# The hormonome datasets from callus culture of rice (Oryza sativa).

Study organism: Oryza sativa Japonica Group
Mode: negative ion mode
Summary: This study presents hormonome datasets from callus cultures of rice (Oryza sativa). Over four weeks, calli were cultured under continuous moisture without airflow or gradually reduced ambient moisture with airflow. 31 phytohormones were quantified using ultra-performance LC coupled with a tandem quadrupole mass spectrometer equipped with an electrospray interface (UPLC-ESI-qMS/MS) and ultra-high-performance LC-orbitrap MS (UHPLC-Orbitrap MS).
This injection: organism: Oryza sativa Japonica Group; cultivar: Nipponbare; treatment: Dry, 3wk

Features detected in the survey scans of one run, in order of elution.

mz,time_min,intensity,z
289.051,6.10,2.9e4,-
291.091,6.11,4.6e5,-
289.140,6.11,1.4e4,-
289.039,6.11,7.3e3,-
291.172,6.18,3.0e5,-
289.166,6.18,1.5e7,-
291.181,6.19,3.2e5,-
290.988,6.27,1.6e3,-
291.164,6.31,3.8e5,-
291.117,6.34,1.1e4,-
289.113,6.36,7.8e5,-
289.121,6.39,4.3e3,-
289.202,6.39,3.7e3,-
291.181,6.40,3.2e5,-
289.140,6.42,1.6e4,-
289.039,6.42,4.0e3,-
289.086,6.43,3.2e4,-
291.145,6.44,7.8e5,-
289.141,6.45,2.0e4,-
291.091,6.46,2.4e6,-
289.183,6.48,3.1e4,-
291.108,6.49,3.1e5,-
289.152,6.52,2.4e4,-
289.105,6.53,3.5e4,-
288.992,6.56,2.5e4,-
289.051,6.57,1.3e5,-
291.047,6.57,7.5e3,-
291.159,6.57,1.4e3,-
289.187,6.60,1.1e4,-
291.171,6.63,7.1e4,-
289.166,6.63,4.1e6,-
289.076,6.67,4.9e4,-
291.135,6.69,3.1e4,-
289.130,6.70,1.9e6,-
291.055,6.70,7.0e4,-
291.099,6.72,1.1e5,-
291.063,6.72,1.8e4,-
291.181,6.76,3.5e5,-
289.182,6.81,2.8e3,-
289.122,6.82,8.6e3,-
289.179,6.82,2.5e3,-
291.160,6.84,1.6e3,-
289.113,6.85,3.1e5,-
291.096,6.86,4.0e5,-
289.083,6.89,3.6e6,-
291.055,6.92,1.2e5,-
289.105,6.93,4.3e4,-
291.012,6.94,4.4e3,-
289.049,7.01,2.7e3,-
291.181,7.02,2.9e5,-
289.076,7.04,3.2e5,-
291.159,7.05,1.8e3,-
291.037,7.05,1.8e3,-
291.008,7.09,1.3e3,-
289.140,7.10,1.3e4,-
291.162,7.11,1.4e3,-
291.082,7.12,2.3e3,-
289.130,7.16,9.7e5,-
291.091,7.17,4.2e5,-
291.109,7.17,1.1e5,-
289.084,7.18,2.5e5,-
291.055,7.18,2.1e5,-
291.145,7.20,5.1e5,-
289.012,7.22,6.5e3,-
289.166,7.25,8.6e6,-
291.171,7.26,1.6e5,-
291.099,7.27,8.6e4,-
291.036,7.30,1.3e3,-
290.988,7.35,2.2e3,-
289.093,7.37,8.8e4,-
291.008,7.40,1.2e3,-
291.136,7.44,2.8e5,-
289.130,7.46,3.3e6,-
291.145,7.47,1.4e6,-
291.091,7.49,3.1e5,-
137.044,7.52,4.8e3,-
141.031,7.53,3.1e3,-
140.994,7.53,7.0e2,-
141.092,7.57,1.5e4,-
141.031,7.57,3.5e3,-
141.017,7.58,2.4e4,-
137.036,7.58,3.1e3,-
137.020,7.65,8.0e3,-
136.992,7.66,6.8e3,-
141.019,7.67,2.1e4,-
137.036,7.68,2.7e3,-
141.050,7.69,1.2e4,-
137.100,7.69,1.7e3,-
136.999,7.73,9.0e2,-
141.038,7.73,1.2e3,-
137.072,7.75,8.2e2,-
140.983,7.76,1.2e3,-
137.097,7.79,2.0e3,-
140.986,7.82,3.0e4,-
137.024,7.83,2.3e5,-
141.075,7.83,5.0e3,-
141.050,7.86,3.9e4,-
136.999,7.89,9.4e2,-
141.055,7.92,9.0e4,-
136.974,7.95,9.8e2,-
